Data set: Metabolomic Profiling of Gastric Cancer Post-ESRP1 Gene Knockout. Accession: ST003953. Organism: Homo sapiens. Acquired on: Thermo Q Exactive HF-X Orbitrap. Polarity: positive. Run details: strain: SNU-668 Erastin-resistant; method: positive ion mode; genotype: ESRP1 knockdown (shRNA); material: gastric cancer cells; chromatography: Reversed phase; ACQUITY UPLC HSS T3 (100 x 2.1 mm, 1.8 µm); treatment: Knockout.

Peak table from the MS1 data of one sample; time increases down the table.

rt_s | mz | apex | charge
130 | 114.0737 | 8.1e6 | -
130 | 100.0247 | 5.8e6 | -
130 | 82.0143 | 3.5e6 | -
130 | 83.5364 | 2.9e6 | -
131 | 123.0404 | 3.1e6 | -
131 | 114.0915 | 6.5e6 | -
131 | 123.0554 | 6.1e6 | -
131 | 102.0919 | 5.8e6 | -
131 | 105.0036 | 4.2e6 | -
131 | 419.1764 | 3.5e6 | 1
131 | 219.1336 | 2.5e6 | 1
132 | 94.0455 | 7.8e6 | -
132 | 103.1120 | 5.2e6 | -
132 | 114.0735 | 8.5e6 | -
132 | 110.0089 | 7.2e6 | -
132 | 102.0916 | 7.1e6 | -
132 | 100.0247 | 6.0e6 | -
132 | 250.0930 | 1.5e6 | -
133 | 82.0656 | 1.2e7 | -
133 | 94.5460 | 9.8e5 | -
134 | 212.1208 | 1.6e6 | -
134 | 84.0666 | 1.2e6 | -
134 | 94.0455 | 9.7e6 | 1
134 | 110.0090 | 7.4e6 | -
134 | 83.5364 | 3.5e6 | -
135 | 110.0089 | 7.1e6 | -
135 | 246.1444 | 2.2e6 | 1
136 | 114.0915 | 7.2e6 | -
136 | 102.1280 | 6.4e6 | -
136 | 100.0247 | 6.2e6 | -
136 | 295.1282 | 1.5e6 | 1
136 | 194.1174 | 1.5e6 | -
136 | 82.0143 | 4.7e6 | -
136 | 113.9639 | 1.6e6 | -
136 | 81.5211 | 1.6e6 | -
136 | 91.0452 | 1.0e6 | -
136 | 120.0237 | 8.2e5 | -
137 | 94.0455 | 1.3e7 | -
137 | 102.0917 | 6.3e6 | 1
137 | 73.5323 | 5.3e6 | -
137 | 440.9650 | 2.6e6 | 2
137 | 441.2159 | 2.2e6 | -
137 | 587.6182 | 2.2e6 | 3
137 | 102.0222 | 1.4e6 | -
137 | 70.0131 | 1.0e6 | -
138 | 100.0247 | 6.8e6 | -
138 | 94.5458 | 1.8e6 | -
138 | 118.0350 | 1.0e6 | -
139 | 114.0915 | 7.5e6 | -
139 | 254.8165 | 1.5e6 | 3
139 | 381.7211 | 1.0e6 | -
140 | 100.0247 | 6.6e6 | -
140 | 83.5364 | 4.0e6 | -
140 | 260.1601 | 1.3e6 | -
140 | 209.1261 | 1.0e6 | -
140 | 170.0810 | 1.9e6 | -
140 | 473.9887 | 1.1e6 | -
141 | 98.5124 | 1.2e6 | -
141 | 269.0875 | 9.0e5 | -
141 | 318.1658 | 5.2e6 | 2
141 | 355.6762 | 3.4e6 | 2
141 | 173.0809 | 1.0e6 | -
142 | 114.0736 | 8.0e6 | -
142 | 386.5548 | 5.1e6 | 3
142 | 85.0289 | 1.9e6 | -
142 | 370.7290 | 1.8e6 | 2
142 | 208.6468 | 1.4e6 | -
142 | 579.3298 | 1.1e6 | 2
142 | 82.0143 | 4.2e6 | -
142 | 346.1963 | 1.4e6 | -
142 | 295.1808 | 1.3e6 | -
142 | 376.1706 | 9.7e5 | -
142 | 359.1030 | 9.2e5 | -
143 | 490.7119 | 5.4e6 | 2
143 | 203.1388 | 2.6e6 | -
143 | 237.1230 | 1.2e6 | -
143 | 142.0605 | 1.1e6 | -
143 | 355.5654 | 8.2e5 | 2
143 | 242.0995 | 3.0e6 | -
144 | 189.1232 | 7.7e6 | 1
144 | 249.1263 | 1.3e6 | -
144 | 202.1072 | 1.2e6 | -
144 | 123.0404 | 4.8e6 | -
144 | 176.0738 | 4.5e6 | 1
144 | 95.0495 | 1.6e6 | -
144 | 387.1886 | 1.2e6 | -
144 | 424.1738 | 9.9e5 | -
145 | 384.1871 | 3.8e6 | 2
145 | 196.0967 | 3.3e6 | -
145 | 233.1494 | 2.8e6 | -
145 | 137.0596 | 2.0e6 | -
145 | 136.0757 | 1.6e6 | -
145 | 224.6311 | 1.9e6 | -
146 | 394.1714 | 1.3e6 | -
146 | 86.0969 | 6.3e6 | -
146 | 94.5460 | 1.6e6 | -
146 | 312.1913 | 9.2e5 | -
146 | 452.1767 | 7.9e5 | -
147 | 201.1232 | 3.1e6 | 1
147 | 180.0878 | 1.6e6 | -
147 | 360.2122 | 1.4e6 | -
147 | 317.1813 | 9.8e5 | -
147 | 195.1226 | 8.8e5 | -
147 | 141.1022 | 8.4e5 | -
147 | 229.1182 | 8.3e5 | -
148 | 110.0090 | 8.8e6 | -
148 | 114.0736 | 8.5e6 | -
148 | 243.1337 | 2.1e6 | -
148 | 212.0915 | 7.9e5 | -
148 | 261.1441 | 2.8e6 | 1
148 | 100.0760 | 2.2e6 | -
148 | 103.1121 | 7.1e6 | -
148 | 432.7008 | 6.4e6 | 2
148 | 278.1565 | 2.3e6 | 2
149 | 384.1143 | 3.5e6 | 1
149 | 361.1711 | 1.8e6 | 1
149 | 252.0724 | 1.6e6 | -
149 | 364.5359 | 1.6e6 | 3
149 | 84.0669 | 1.5e6 | -
149 | 373.2075 | 8.1e5 | -
149 | 370.5395 | 7.7e6 | 3
149 | 419.7055 | 5.4e6 | 2
149 | 231.1700 | 3.2e6 | 1
149 | 278.4071 | 1.5e6 | -
149 | 555.3059 | 1.5e6 | 2
149 | 375.6785 | 1.3e6 | 2
149 | 304.1498 | 1.1e6 | -
150 | 349.5166 | 1.3e6 | -
150 | 103.1120 | 7.1e6 | -
151 | 123.0404 | 4.7e6 | -
151 | 344.1808 | 1.2e6 | -
152 | 375.1872 | 1.2e7 | 2
152 | 276.1801 | 4.1e6 | 1
152 | 346.6766 | 4.0e6 | 2
152 | 95.0494 | 1.0e6 | -
152 | 334.2125 | 9.2e5 | -
152 | 334.1600 | 8.3e5 | -
153 | 312.1910 | 1.1e6 | -
153 | 365.1918 | 1.0e6 | -
153 | 229.1543 | 6.3e6 | -
153 | 176.0738 | 2.9e6 | 1
153 | 246.1444 | 2.4e6 | -
154 | 110.0089 | 9.9e6 | -
154 | 241.1542 | 1.6e6 | 1
154 | 330.1674 | 1.8e6 | 2
155 | 103.1121 | 7.7e6 | -
155 | 280.1286 | 2.1e6 | -
155 | 253.1176 | 1.2e6 | -
155 | 308.1655 | 8.4e5 | -
155 | 146.1174 | 9.6e6 | 1
155 | 100.0247 | 6.2e6 | -
155 | 358.1964 | 1.2e6 | -
155 | 490.7422 | 8.8e5 | -
156 | 118.0864 | 4.2e6 | -
156 | 123.0404 | 5.0e6 | -
156 | 308.6861 | 8.1e5 | -
157 | 249.1569 | 2.7e6 | 1
157 | 338.1340 | 2.0e6 | -
157 | 188.0765 | 1.3e6 | -
157 | 231.1699 | 2.1e6 | 1
157 | 272.2327 | 9.3e5 | -
157 | 337.1498 | 9.8e5 | -
157 | 141.0064 | 8.1e5 | -
158 | 327.8410 | 3.1e6 | 3
158 | 103.1120 | 7.9e6 | -
158 | 223.1073 | 2.8e6 | 1
158 | 491.2584 | 1.5e6 | -
158 | 330.2014 | 1.3e6 | -
158 | 102.0342 | 1.2e6 | -
158 | 239.1484 | 1.2e6 | -
159 | 130.0651 | 1.3e7 | 1
159 | 159.0915 | 1.2e7 | 1
159 | 73.5325 | 6.8e6 | -
159 | 118.0864 | 4.0e6 | -
159 | 115.0543 | 1.9e6 | -
159 | 221.0917 | 1.8e6 | -
159 | 157.0759 | 1.3e6 | -
159 | 74.0328 | 9.7e5 | -
159 | 141.0508 | 9.1e5 | -
159 | 243.0526 | 8.3e5 | -
160 | 132.0807 | 7.4e6 | 1
160 | 170.0600 | 6.2e6 | -
160 | 83.0380 | 5.0e6 | -
160 | 143.0727 | 3.5e6 | -
160 | 273.0714 | 3.3e6 | 1
160 | 227.0786 | 3.1e6 | -
160 | 365.1809 | 2.6e6 | 2
160 | 160.0755 | 2.5e6 | -
160 | 142.0650 | 1.9e6 | -
160 | 463.2272 | 1.8e6 | 3
160 | 206.0944 | 1.3e6 | -
160 | 101.0255 | 1.0e6 | -
160 | 167.0127 | 9.6e5 | -
160 | 230.1576 | 9.4e5 | -
160 | 191.0945 | 9.0e5 | -
160 | 407.1704 | 8.9e5 | -
160 | 89.5072 | 8.9e5 | -
160 | 409.1857 | 8.7e5 | -
160 | 263.0426 | 8.4e5 | -
160 | 94.5458 | 2.7e6 | -
160 | 114.0940 | 1.5e6 | -
160 | 74.5311 | 1.3e6 | -
160 | 237.1230 | 1.2e6 | -
160 | 169.0457 | 1.0e6 | -
160 | 177.0908 | 1.0e6 | -
160 | 215.1639 | 8.4e5 | -
161 | 363.1602 | 1.5e6 | -
161 | 94.5473 | 1.4e6 | -
161 | 125.0379 | 9.0e5 | -
161 | 129.0396 | 1.8e6 | -
162 | 202.0355 | 6.8e6 | -
162 | 195.1014 | 2.4e6 | -
162 | 136.0617 | 4.3e6 | -
162 | 286.0321 | 3.3e6 | -
162 | 103.0547 | 2.9e6 | -
162 | 309.0481 | 2.1e6 | -
162 | 113.0154 | 2.0e6 | -
162 | 328.0788 | 1.9e6 | -
162 | 89.0391 | 1.7e6 | -
162 | 251.1637 | 1.2e6 | -
163 | 201.0445 | 1.3e7 | -
163 | 202.0329 | 7.7e6 | -
163 | 222.0290 | 6.3e6 | -
163 | 155.0388 | 4.8e6 | -
163 | 183.0207 | 4.7e6 | -
163 | 125.0155 | 4.3e6 | -
163 | 165.0100 | 4.1e6 | -
163 | 104.0497 | 3.7e6 | -
163 | 335.1051 | 3.4e6 | -
163 | 620.0952 | 3.2e6 | -
163 | 156.0742 | 3.1e6 | -
163 | 182.0365 | 2.8e6 | -
163 | 156.0023 | 2.6e6 | -
163 | 224.0258 | 2.5e6 | -
163 | 84.0788 | 2.4e6 | -
163 | 167.0070 | 2.3e6 | -
163 | 421.0554 | 2.0e6 | -
163 | 303.0557 | 1.9e6 | -
163 | 139.0308 | 1.4e6 | -
163 | 268.0216 | 8.2e6 | 1
163 | 203.0418 | 4.4e6 | -
163 | 95.0494 | 4.2e6 | -
163 | 622.0932 | 3.5e6 | -
163 | 156.0309 | 3.3e6 | -
163 | 138.0234 | 3.1e6 | -
163 | 389.2022 | 2.0e6 | -
163 | 157.0365 | 1.9e6 | -
163 | 467.0606 | 1.7e6 | -
163 | 185.0178 | 1.6e6 | -
163 | 423.0530 | 1.5e6 | -
163 | 80.1439 | 1.3e6 | -
163 | 235.1690 | 1.0e6 | -
163 | 313.1305 | 4.7e6 | -
163 | 155.0256 | 2.6e6 | -
163 | 261.1264 | 2.3e6 | -
163 | 77.0396 | 2.1e6 | -
163 | 336.0852 | 1.5e6 | -
163 | 283.9991 | 1.4e6 | -
163 | 101.0393 | 1.2e6 | -
163 | 222.4909 | 8.4e5 | -
164 | 204.0502 | 3.9e6 | -
164 | 102.0467 | 3.6e6 | -
164 | 144.0654 | 3.4e6 | -
164 | 391.1079 | 2.3e6 | -
164 | 348.1757 | 2.3e6 | -
164 | 214.0503 | 2.1e6 | -
164 | 156.0759 | 1.9e6 | -
164 | 85.0782 | 1.6e6 | -
164 | 395.1553 | 1.2e6 | -
164 | 192.0687 | 7.1e6 | -
164 | 95.0494 | 4.4e6 | -
164 | 149.0477 | 1.5e6 | -
165 | 280.1286 | 1.7e6 | -
165 | 463.2364 | 1.6e6 | -
165 | 79.0184 | 8.9e5 | -
165 | 145.0493 | 1.4e6 | -
165 | 232.1540 | 1.2e6 | -
166 | 115.0948 | 1.1e7 | -
166 | 102.0916 | 8.8e6 | -
166 | 83.0608 | 3.3e6 | -
166 | 114.0735 | 1.0e7 | -
166 | 145.1222 | 1.2e6 | -
166 | 244.6569 | 1.1e6 | -
167 | 103.1120 | 9.3e6 | -
167 | 396.8429 | 1.7e6 | 3
167 | 223.0635 | 8.2e5 | -
167 | 295.1643 | 8.1e5 | -
167 | 143.9967 | 7.9e5 | -
167 | 113.0599 | 1.5e6 | -
167 | 274.6460 | 1.1e6 | -
168 | 132.1018 | 1.0e7 | -
168 | 83.0860 | 4.9e6 | -
168 | 382.1953 | 9.7e5 | -
168 | 70.0131 | 9.4e5 | -
168 | 84.0674 | 1.9e6 | -
168 | 332.1807 | 1.0e6 | -
168 | 159.9690 | 8.6e5 | -
169 | 100.0246 | 7.2e6 | -
169 | 123.0404 | 7.0e6 | -
169 | 249.1570 | 3.7e6 | -
169 | 524.9573 | 2.0e6 | 3
169 | 393.9693 | 1.9e6 | -
169 | 150.0582 | 1.6e6 | -
169 | 237.1230 | 1.5e6 | -
169 | 241.1543 | 1.1e6 | -
169 | 98.9845 | 1.1e6 | -
169 | 272.2326 | 9.9e5 | -
169 | 368.1443 | 8.6e5 | -
169 | 209.1645 | 1.9e6 | -
169 | 471.7474 | 1.1e6 | 2
169 | 158.0963 | 9.8e5 | -
170 | 83.5363 | 5.6e6 | -
170 | 318.1654 | 1.4e6 | -
170 | 283.1745 | 1.1e6 | -
170 | 185.1330 | 8.4e5 | -
170 | 163.1115 | 8.0e5 | -
170 | 132.1019 | 1.0e7 | -
170 | 95.0495 | 2.2e6 | -
170 | 394.2202 | 1.1e6 | -
170 | 135.0804 | 8.6e5 | -
170 | 412.2042 | 8.2e5 | -
171 | 180.1017 | 1.1e7 | 1
171 | 447.9879 | 1.4e6 | -
171 | 411.9536 | 1.0e6 | -
171 | 265.1309 | 8.0e5 | -
171 | 300.2009 | 7.8e5 | -
171 | 110.0089 | 1.2e7 | -
171 | 231.1699 | 4.1e6 | -
171 | 390.1863 | 2.0e6 | -
171 | 97.9917 | 9.8e5 | -
171 | 117.0574 | 2.6e6 | -
171 | 480.7763 | 1.8e6 | -
171 | 130.1590 | 1.6e6 | -
171 | 350.6877 | 1.6e6 | -
171 | 437.2605 | 1.4e6 | -
172 | 596.9815 | 1.5e6 | 3
172 | 448.4890 | 7.9e5 | -
172 | 413.2076 | 1.7e6 | 2
172 | 630.8231 | 9.1e5 | -
173 | 102.1280 | 8.7e6 | -
173 | 115.0952 | 7.4e6 | -
173 | 88.0761 | 6.5e6 | -
173 | 269.0949 | 2.0e6 | -
173 | 473.2654 | 1.4e6 | 2
173 | 110.0089 | 1.2e7 | -
173 | 114.0736 | 9.0e6 | 1
173 | 448.2389 | 1.2e6 | -
173 | 362.1913 | 1.1e6 | -
173 | 355.1696 | 1.0e6 | -
174 | 251.1637 | 1.3e6 | -
174 | 466.9066 | 1.0e6 | -
174 | 119.0731 | 4.4e6 | -
174 | 84.0960 | 1.5e6 | -
174 | 248.0946 | 1.1e6 | -
174 | 607.2901 | 9.5e5 | 3
174 | 403.2175 | 8.6e5 | -
175 | 499.7497 | 1.0e6 | -
175 | 529.7895 | 3.2e6 | 2
175 | 395.8078 | 1.9e6 | -
175 | 658.3405 | 1.7e6 | 3
175 | 114.0695 | 1.2e6 | -
176 | 123.0404 | 7.7e6 | -
176 | 104.0611 | 7.9e5 | -
176 | 494.2574 | 6.5e6 | 2
176 | 91.0577 | 3.4e6 | -
176 | 458.2360 | 1.1e6 | 3
176 | 115.0886 | 9.5e5 | -
176 | 200.0976 | 9.5e5 | -
177 | 494.0067 | 6.4e6 | 2
177 | 659.0091 | 1.4e6 | -
177 | 395.6073 | 2.5e6 | -
177 | 286.1756 | 1.2e6 | -
178 | 82.0143 | 6.0e6 | -
178 | 149.0742 | 1.3e6 | -
178 | 200.0764 | 9.6e5 | -
178 | 499.4990 | 8.4e5 | 2
178 | 83.0860 | 4.7e6 | -
178 | 395.4066 | 2.7e6 | -
178 | 344.1807 | 2.1e6 | 1
178 | 261.1439 | 1.2e6 | -
178 | 640.3648 | 1.1e6 | -
178 | 301.1185 | 9.6e5 | -
178 | 261.1262 | 9.4e5 | -
178 | 73.5323 | 9.3e6 | -
178 | 83.5363 | 5.6e6 | -
178 | 136.0732 | 4.3e6 | -
178 | 99.5315 | 8.7e5 | -
178 | 201.0080 | 8.5e5 | -
179 | 308.6860 | 1.1e6 | 2
179 | 159.1491 | 9.6e5 | -
179 | 324.1547 | 8.7e5 | -
179 | 100.0247 | 8.1e6 | -
179 | 96.0811 | 9.3e5 | -
179 | 223.0924 | 8.5e5 | -
180 | 326.2065 | 8.1e5 | -
180 | 263.1418 | 7.7e5 | -
180 | 221.1644 | 7.7e5 | -
180 | 103.1120 | 8.5e6 | -
180 | 669.3376 | 9.9e5 | 2
180 | 204.0686 | 9.9e5 | -
